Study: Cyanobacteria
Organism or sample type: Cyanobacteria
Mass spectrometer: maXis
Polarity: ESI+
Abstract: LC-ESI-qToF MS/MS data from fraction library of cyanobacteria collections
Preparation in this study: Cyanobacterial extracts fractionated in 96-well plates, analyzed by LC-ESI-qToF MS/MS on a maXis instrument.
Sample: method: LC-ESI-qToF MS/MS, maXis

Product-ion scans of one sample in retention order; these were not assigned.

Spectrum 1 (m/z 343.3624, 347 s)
strong (>30%): 325.2131
medium (5-30%): 131.0878 135.1216 277.2320 326.2149 327.2162
weak (<5%): 57.9816 113.0212 143.0828 146.0612 162.0383 162.1016 201.1291 233.2272 281.0548 296.1384 301.2240 341.1682

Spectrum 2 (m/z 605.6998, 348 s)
strong (>30%): 119.0832 161.0978 169.1050 187.1459 189.1616 191.1083 201.1666 205.1136 207.1172 263.2024 303.2294 317.2045 323.2964 327.2304 375.2777 377.2227 478.3759 587.4432

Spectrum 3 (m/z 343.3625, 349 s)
strong (>30%): 325.2143
medium (5-30%): 162.0890 298.2544 326.2172
weak (<5%): 111.1213 133.0687 146.1021 180.1009 267.2087 279.1933 285.2209 291.3203 296.2343 299.2805 303.2356 327.2231 341.2091 341.4089

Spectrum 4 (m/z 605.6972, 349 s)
strong (>30%): 119.0862 137.1288 149.1314 153.0858 161.1285 195.1126 209.1316 227.1717 293.1433 301.2135 303.2335 304.2374 358.2467 366.2513 569.4445 570.4346 587.4476 588.4477

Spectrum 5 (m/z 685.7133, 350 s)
strong (>30%): 365.2084
medium (5-30%): 161.0925 192.1089 243.1820 274.1465 295.1834 341.1756 347.1919 358.1563 363.2386 364.2632 365.2568 366.2106 367.2188 393.2642 621.3702 629.4157 648.3798

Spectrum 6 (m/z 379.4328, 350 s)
strong (>30%): 377.2299 377.2741
medium (5-30%): 147.1114 173.0987 177.1349 209.0946 213.1534 221.0035 223.1264 224.0933 240.1055 241.0704 275.1982 299.2036 313.1845 315.2265 339.0815 347.2531

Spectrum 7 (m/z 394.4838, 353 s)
strong (>30%): 317.2053
medium (5-30%): 97.9653 113.0205 153.0535 161.0998 169.0907 183.0917 185.1002 226.1561 255.1500 318.2135 347.0340 347.2812 364.2858 365.2877 379.2805 380.2755 387.1560

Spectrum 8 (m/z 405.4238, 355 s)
strong (>30%): 387.2506
medium (5-30%): 388.2549
weak (<5%): 211.1218 223.1266 305.1729 319.1898 320.1875 321.1923 338.7885 339.1877 356.2718 387.3422 389.2554 403.2462 403.2792

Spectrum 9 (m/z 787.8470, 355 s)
strong (>30%): 387.2522 405.2595
medium (5-30%): 141.1519 191.0648 209.1001 320.2018 341.2172 385.8222 388.2563 394.3277 395.3417 404.3408 405.1534 406.2607 407.2602 415.2515 429.2538 490.2438

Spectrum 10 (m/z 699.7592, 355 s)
strong (>30%): 317.2090 387.2492 405.2609
medium (5-30%): 212.9993 244.1444 245.1185 305.1660 318.2126 319.2226 341.1989 380.2423 388.2575 406.2622 407.2625 419.2775 427.2409 643.3981 684.4677

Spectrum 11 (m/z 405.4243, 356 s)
strong (>30%): 387.2500 388.2534
medium (5-30%): 223.1304 389.2552
weak (<5%): 161.1375 213.1676 217.0486 223.0428 234.1330 241.2029 341.1698 341.2001 359.1928 360.2068 373.1561 386.8935 388.3742 403.2438

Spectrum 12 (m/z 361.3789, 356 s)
strong (>30%): 305.2439 347.2574
medium (5-30%): 125.0569 131.0928 137.0710 165.1279 169.0984 177.1584 208.1459 287.2406 304.2385 319.2602 329.2425 337.2739 340.7834 341.1815 342.1850 359.1987

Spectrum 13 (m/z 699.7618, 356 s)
strong (>30%): 317.2076 318.2102 387.2502 405.2583 406.2621
medium (5-30%): 241.1905 275.2440 340.2071 350.1653 361.1816 362.9724 379.2174 389.2609 393.2120 403.2850 571.7917 683.3902 697.3561

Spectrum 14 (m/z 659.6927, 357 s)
strong (>30%): 339.1872 341.2057 342.2103 343.2224
medium (5-30%): 202.0173 273.1684 317.2112 325.2116 329.1604 340.1901 344.2269 363.1977 365.2066 366.2083 390.4119 544.7720 656.4382
weak (<5%): 337.2200

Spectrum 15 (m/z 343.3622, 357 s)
strong (>30%): 325.2135 341.2081
medium (5-30%): 326.2152
weak (<5%): 134.0949 185.1351 286.1030 304.2278 308.2562 322.1088 323.2599 327.2245 339.8509

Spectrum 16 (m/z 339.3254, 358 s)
strong (>30%): 179.1074 180.1660 187.1493 188.1113 201.1688 232.1429 233.0563 247.2416 292.2469 293.2173 293.2480 300.1570 303.2210 323.2489 325.1440 325.2089 335.1249 337.2015

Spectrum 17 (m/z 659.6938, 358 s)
strong (>30%): 341.2065 343.2236
medium (5-30%): 148.0852 165.0938 213.0861 271.0643 317.1963 317.2075 325.2142 332.2392 339.1911 342.2089 344.2267 363.1929 365.2028 366.2151 369.2267 657.3456

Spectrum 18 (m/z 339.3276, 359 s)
strong (>30%): 91.0534 110.9724 127.1098 147.1187 175.1439 179.1478 217.1546 219.1263 225.0683 251.1675 261.1822 281.7322 319.2252 321.2291 323.2072 325.2157 337.2368 337.3147

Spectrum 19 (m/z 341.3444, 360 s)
strong (>30%): 135.1124 155.1067 175.1204 199.1297 211.1281 221.2079 225.0209 232.9357 274.1566 276.8978 302.7213 302.9359 304.1770 321.2564 325.2160 326.2097 339.1983 339.2876

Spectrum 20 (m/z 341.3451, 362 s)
strong (>30%): 163.1152 182.1808 199.1439 203.0827 226.0788 231.2113 234.9718 237.1820 247.2439 247.2952 283.1873 293.1063 294.2144 305.2417 316.1038 323.2003 325.2126 327.2009

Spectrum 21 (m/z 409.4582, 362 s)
strong (>30%): 207.1364 209.1184 339.1743
medium (5-30%): 136.0833 143.0949 148.1391 149.1045 208.1416 210.1215 231.1054 233.1961 238.1697 271.1639 291.2426 322.2460 363.2602 381.2424 391.2827

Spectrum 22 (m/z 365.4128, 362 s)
strong (>30%): 245.1879 263.1978 329.2465 347.2599
medium (5-30%): 105.0667 119.0846 123.0752 135.0824 149.0948 149.1312 157.0950 264.2034 299.1945 319.2209 319.2638 348.2578 363.1909 363.2472

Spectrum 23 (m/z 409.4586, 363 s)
strong (>30%): 181.1255 209.1169 379.2139 407.2752
medium (5-30%): 93.0664 135.1123 166.1108 233.0388 301.2239 315.2443 321.2085 332.2256 347.2544 348.2733 376.2974 381.2484 393.2981 406.2760

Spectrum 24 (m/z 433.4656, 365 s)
strong (>30%): 137.0917 157.1019 165.0940 209.0224 251.1262 251.1829 283.1194 299.3375 309.1725 340.0017 353.1465 355.8624 367.2999 397.2269 400.2144 402.1911 418.3646 431.2365

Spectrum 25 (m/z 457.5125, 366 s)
strong (>30%): 173.0928 175.1142 191.1055 389.2637 397.2761 398.2850 440.3282
medium (5-30%): 95.0834 177.9885 213.1293 241.1568 333.1617 379.2685 380.2607 439.3113 442.3120 455.2703 455.3141

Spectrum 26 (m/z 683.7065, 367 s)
strong (>30%): 133.0708 151.1128 169.1115 177.1162 203.1418 213.0953 235.0353 242.1435 273.1358 275.0925 317.2084 318.2100 386.1782 386.3111 387.2552 389.2661 524.8914 597.1545

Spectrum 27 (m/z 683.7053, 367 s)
strong (>30%): 133.0297 227.9552 297.7156 317.1762 319.2063 333.1839 339.1848 347.2534 367.2198 381.0815 389.1206 435.1572 482.3152 525.2751 538.9886 540.1440 543.1122 637.2068

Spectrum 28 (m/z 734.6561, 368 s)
strong (>30%): 251.0921 261.2178 283.1502 307.1579 333.1113 388.2103 404.3096 411.2320 474.1924 536.2806 633.3135 634.3132 635.3106 672.3662 673.4163 690.3318 696.3781 717.3583

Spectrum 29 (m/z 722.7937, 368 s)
strong (>30%): 156.0939 179.0707 217.0990 273.2184 279.1549 292.2039 311.2021 320.1094 336.1175 346.2493 358.1414 363.2842 381.2408 387.2508 425.2162 471.1638 705.4734 720.1413

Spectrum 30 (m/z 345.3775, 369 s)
strong (>30%): 121.0576 131.0840 132.9931 169.0032 187.1530 201.0491 226.7672 236.2085 246.1918 257.0670 270.3027 283.2508 289.1850 303.1750 307.1999 327.2275 328.2329 343.2204

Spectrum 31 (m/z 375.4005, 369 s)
strong (>30%): 154.0746 206.0192 221.2257 227.2019 233.9632 251.2278 252.1270 253.1963 277.1097 280.2284 301.1424 305.8971 315.1634 317.6584 327.0927 334.1581 359.1513 372.2047

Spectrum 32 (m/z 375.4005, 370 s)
strong (>30%): 83.0544 125.0767 143.0900 151.0054 157.0624 180.0759 183.9708 209.1351 232.0983 280.2516 297.2352 303.0466 323.2143 344.1792 345.1654 355.1842 355.2817 373.2319

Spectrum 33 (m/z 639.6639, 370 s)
strong (>30%): 175.0361 186.9948 202.1338 216.0128 218.0528 227.1778 233.1087 272.1539 347.2311 512.9947 514.3565 534.3334 546.2232 547.7774 596.3339 605.2094 636.4385 637.4127

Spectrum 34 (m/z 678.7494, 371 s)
strong (>30%): 199.0313 248.2124 289.2830 331.1677 338.2218 341.2105 377.2615 391.2153 414.8429 443.1876 466.2189 546.9256 614.2441 617.0333 617.9480 640.2540 662.4535 676.3810

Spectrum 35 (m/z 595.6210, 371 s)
strong (>30%): 204.1046 226.9561 231.2172 262.0483 274.1303 287.1619 293.1742 304.1353 308.0968 315.2164 336.1615 381.1711 385.2411 411.1314 469.2399 482.7700 509.2738 592.3568

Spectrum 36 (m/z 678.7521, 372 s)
strong (>30%): 121.0697 147.0754 161.0547 163.1090 193.1252 211.1802 215.0782 223.1119 247.2074 288.9347 317.2473 346.2458 389.2190 425.2165 555.1084 597.3315 638.8958 675.4343

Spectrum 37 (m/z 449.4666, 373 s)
strong (>30%): 95.0785 170.1149 403.2496 431.2744
medium (5-30%): 142.1302 151.1522 152.1519 223.1265 251.1774 301.1397 328.2600 399.2927 403.2903 403.3782 404.2551 405.2612 432.2859 446.2508

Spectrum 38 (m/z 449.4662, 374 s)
strong (>30%): 299.1250 363.2243 403.2473 404.2432
medium (5-30%): 151.0300 163.0331 173.0833 203.0997 241.0462 301.1415 349.1583 365.1527 367.2963 395.2004 405.3027 406.2525 431.2784 447.1087

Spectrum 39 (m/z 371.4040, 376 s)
strong (>30%): 227.1249 228.1359 301.1431 302.1447 353.2450
medium (5-30%): 155.0818 165.0895 176.0275 189.1862 211.1672 251.0987 294.2349 313.0719 319.3383 330.1768 332.2662 354.2612 369.2427

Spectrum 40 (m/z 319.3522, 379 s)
strong (>30%): 317.2068
medium (5-30%): 124.0726 150.0992 152.1169 159.1200 175.1066 177.0965 187.1439 206.2013 207.1481 257.1618 259.2064 273.0564 275.1646 279.0451 283.2129 301.2103 302.2137

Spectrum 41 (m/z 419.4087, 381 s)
strong (>30%): 317.1724 318.1748
medium (5-30%): 124.0841 131.0840 137.0622 193.1208 318.2070 319.1798 335.1807 341.2135 350.8981 417.2272
weak (<5%): 105.0854 142.0613 168.0552 296.1934 339.1761 351.1946

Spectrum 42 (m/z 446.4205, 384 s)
strong (>30%): 106.9437 137.0576 188.0659 199.1440 201.1622 239.1131 258.1084 270.1166 285.1428 309.8282 364.1689 375.2529 376.2520 397.8274 399.3647 421.2221 426.3090 432.3443

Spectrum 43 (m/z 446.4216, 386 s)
strong (>30%): 128.0650 149.1043 223.1473 229.1974 277.1823 281.1815 335.0640 368.7119 374.0876 375.2511 376.2573 377.2455 379.1844 386.0534 398.2660 403.2464 411.2923 431.3470

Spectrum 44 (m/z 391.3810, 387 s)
strong (>30%): 167.0301 181.1156 331.2213 345.2091 351.1566 359.2159 360.2244 389.2189 389.2677
medium (5-30%): 149.0221 150.0214 154.0841 175.1173 263.0954 300.1574 327.2034 332.1635 363.6970

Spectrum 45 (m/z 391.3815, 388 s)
strong (>30%): 349.1796 389.2696
medium (5-30%): 129.0506 195.1707 199.1434 201.1587 237.0373 283.2054 311.1418 317.0374 319.2412 344.8913 359.1731 375.3041 378.7501 387.2518 389.3083 389.7167

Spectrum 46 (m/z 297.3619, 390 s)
strong (>30%): 183.1366 251.2354
medium (5-30%): 95.0858 141.1284 169.1590 184.1373 252.2379 261.2240 279.2308 280.2394
weak (<5%): 94.0740 109.0981 183.2345 223.1798 233.2226 243.1290 243.1507 281.1880

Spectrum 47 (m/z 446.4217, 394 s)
strong (>30%): 363.2133 403.2442 404.2383
medium (5-30%): 105.0039 203.1421 205.0846 252.1115 261.2115 319.1886 321.2004 368.2997 402.9307 403.1764 408.3202 431.0953 443.3261 444.1684 444.3030

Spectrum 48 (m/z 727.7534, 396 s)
strong (>30%): 375.2515
medium (5-30%): 376.2551 377.2590 513.3053 681.3489 725.4685
weak (<5%): 217.0491 245.2028 259.1316 327.9421 378.2613 383.1643 446.2586 463.2591 576.3549 601.7778 671.3367 714.3594

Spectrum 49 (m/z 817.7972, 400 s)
strong (>30%): 314.1723 375.2533 657.3876
medium (5-30%): 138.0957 177.1216 315.1761 316.1739 365.2181 432.2852 433.2496 444.2223 499.2573 523.3127 541.3380 638.3762 656.3960 747.3832 815.5177

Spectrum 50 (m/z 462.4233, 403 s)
strong (>30%): 103.0152 145.0984 161.0908 192.1390 205.1203 225.1369 311.1806 318.1332 329.2511 354.8651 386.8197 397.1876 397.2949 417.3180 431.9998 456.9639 460.2712 460.3371

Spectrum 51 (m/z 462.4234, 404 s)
strong (>30%): 119.0886 186.1358 220.0963 234.1941 245.1871 258.1075 271.0354 321.1639 354.2281 363.2040 374.1334 375.2502 394.2508 415.2112 432.3388 442.8729 459.3231 460.9192

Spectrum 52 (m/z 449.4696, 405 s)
strong (>30%): 159.1238 167.0766 169.1247 175.1203 178.1138 195.0821 212.8923 223.1315 249.1458 332.8970 348.2291 371.2493 396.2132 403.2434 404.2512 409.1527 433.3039 447.2809

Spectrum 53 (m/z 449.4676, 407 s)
strong (>30%): 403.2464 404.2392
medium (5-30%): 166.0618 173.1351 179.1822 181.1210 183.0729 211.0785 212.1204 218.0965 223.1309 254.1241 254.7716 272.8759 297.1557 317.1815 435.3473 447.3557

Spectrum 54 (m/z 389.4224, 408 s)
strong (>30%): 387.2505
medium (5-30%): 143.0324 155.0610 174.0261 179.1393 212.0853 213.1616 221.1065 231.1103 258.1646 273.1024 299.1169 300.1544 308.9552 320.0659 341.0991 344.2112 387.1789

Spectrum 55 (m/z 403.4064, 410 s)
strong (>30%): 96.9948 147.0387 165.0504 169.1138 176.9412 181.1207 217.1188 230.2009 234.1206 268.1927 318.1810 335.2578 345.2789 353.6960 401.1631 401.2451 401.2773 401.2923

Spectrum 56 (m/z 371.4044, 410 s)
strong (>30%): 121.0571 167.0965 217.0925 227.1305 229.1425 275.0788 283.1861 300.1639 305.1690 331.1920 341.2535 348.1649 350.2767 353.2751 353.3181 354.2762 355.2768 369.2325

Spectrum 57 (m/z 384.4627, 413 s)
strong (>30%): 309.2029
medium (5-30%): 91.0514 122.0685 123.0107 139.0793 185.1759 227.1295 228.1247 266.1960 310.2093
weak (<5%): 136.1153 173.1248 202.1729 233.0960 328.2262 355.1833 366.3424 382.2721

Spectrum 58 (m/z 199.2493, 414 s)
strong (>30%): 111.1150
medium (5-30%): 77.0313 112.1186 123.1126 127.1072 128.9519 146.9615 158.0009 179.9792 184.0115

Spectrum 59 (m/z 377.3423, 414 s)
strong (>30%): 309.2027
medium (5-30%): 215.0511 221.0710 310.2043 311.2078 375.2489
weak (<5%): 181.1234 186.0486 229.1184 239.1246 248.0800 262.1246 270.1317 290.0914 311.1239 339.2607 350.2433 375.1571

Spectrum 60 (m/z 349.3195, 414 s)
strong (>30%): 309.2035
medium (5-30%): 310.2055
weak (<5%): 112.1153 151.1149 177.0577 181.0886 195.0565 197.1266 200.1724 201.0484 221.0741 223.1734 233.1414 263.1951 307.2527 311.2106 311.9878 331.1812

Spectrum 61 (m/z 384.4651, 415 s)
strong (>30%): 227.1280 309.2033
medium (5-30%): 94.0777 139.1082 147.0749 151.1051 165.0890 199.0784 200.1748 253.0909 305.3290 310.2139 327.2103 328.2909 339.1508 344.2146 367.2885
weak (<5%): 260.1986

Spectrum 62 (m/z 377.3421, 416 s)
strong (>30%): 309.2032 310.2049 375.2502
weak (<5%): 128.9534 133.1029 161.1351 171.1382 202.0743 219.0826 221.0861 257.1015 259.1185 279.1563 327.2178 329.1931 342.1697 355.1910 362.2489

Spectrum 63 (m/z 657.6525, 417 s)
strong (>30%): 309.2030 371.1732 389.1833
medium (5-30%): 111.1122 191.0309 215.0564 233.0685 283.1194 310.2099 325.1913 343.1771 371.2516 372.1776 375.2523 390.1850 391.1783 482.9351 655.4044

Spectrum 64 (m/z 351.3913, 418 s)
strong (>30%): 309.2035
medium (5-30%): 310.2076 349.1839
weak (<5%): 137.0548 163.0401 163.1117 165.0405 177.0818 229.1580 269.2271 271.1730 277.0595 277.1871 281.0979 311.2109 313.2020 327.2180 333.2538

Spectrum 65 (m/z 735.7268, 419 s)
strong (>30%): 126.0531 159.0784 221.1572 271.1828 287.1242 292.9659 309.2089 328.9623 371.1645 397.2113 449.3146 451.3204 453.2984 454.3034 622.3409 623.3557 733.3455 733.4234

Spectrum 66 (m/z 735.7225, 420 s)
strong (>30%): 105.0649 139.0794 158.9635 307.1087 309.1984 329.1825 336.9090 336.9784 399.2005 407.3472 449.2895 450.3826 453.2946 454.2091 479.2346 595.2549 622.3452 668.8332

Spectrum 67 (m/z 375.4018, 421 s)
strong (>30%): 309.2037
medium (5-30%): 165.0918 199.1521 225.0297 261.1278 279.1037 286.1747 286.2219 288.1167 295.2114 310.2131 317.1833 323.0176 335.2135 337.2456 350.1960 355.2142 373.2475

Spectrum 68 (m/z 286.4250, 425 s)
strong (>30%): 111.1160 199.1677 284.3349
medium (5-30%): 146.1141 156.8954 157.1059 169.0522 169.1014 181.1707 201.1816 202.1818 220.9268 227.1448 237.9453 242.9587 246.9820 262.0384 271.1996

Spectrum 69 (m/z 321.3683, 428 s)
strong (>30%): 97.1011 103.9566 105.0733 109.0943 160.1044 169.1586 171.1154 175.1153 206.1309 221.1551 261.1861 303.2307 318.6773 319.1484 319.2189
medium (5-30%): 128.9471 165.0665 223.1864

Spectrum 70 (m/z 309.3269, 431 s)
strong (>30%): 107.0896 109.0650 121.1013 149.0193 149.1238 171.9959 221.1471 221.2019 234.9471 258.8693 270.9604 287.1280 287.7892 291.2558 292.9050 293.2437 307.1838 307.2569

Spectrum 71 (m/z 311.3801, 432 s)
strong (>30%): 309.2049
medium (5-30%): 109.0984 111.1152 117.0115 143.0307 175.1575 183.0735 214.9277 230.8907 270.8663 286.1819 294.1769 296.3273 305.3026 308.7575 309.6916
weak (<5%): 149.0195 309.1280

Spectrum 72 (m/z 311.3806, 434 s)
strong (>30%): 309.2050
medium (5-30%): 147.1142 168.1921 195.2019 197.1610 221.1496 226.0938 239.9294 248.9123 267.1521 284.8774 294.2418 308.7446 309.1288
weak (<5%): 140.0482 210.7989 275.2704 308.7854

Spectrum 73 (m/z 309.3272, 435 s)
strong (>30%): 99.0496 106.9517 108.0285 133.9653 139.0139 146.0708 207.1715 213.1419 221.1531 243.1448 273.1854 280.9747 287.6979 289.2118 291.0826 298.8804 299.1728 307.1891

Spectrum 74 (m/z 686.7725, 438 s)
strong (>30%): 572.3920 684.4839
medium (5-30%): 111.0457 128.9468 191.0705 199.1491 255.0387 262.9150 274.0047 282.9022 298.1137 323.2247 360.7286 387.2621 401.2864 612.0316 613.9034 668.5248
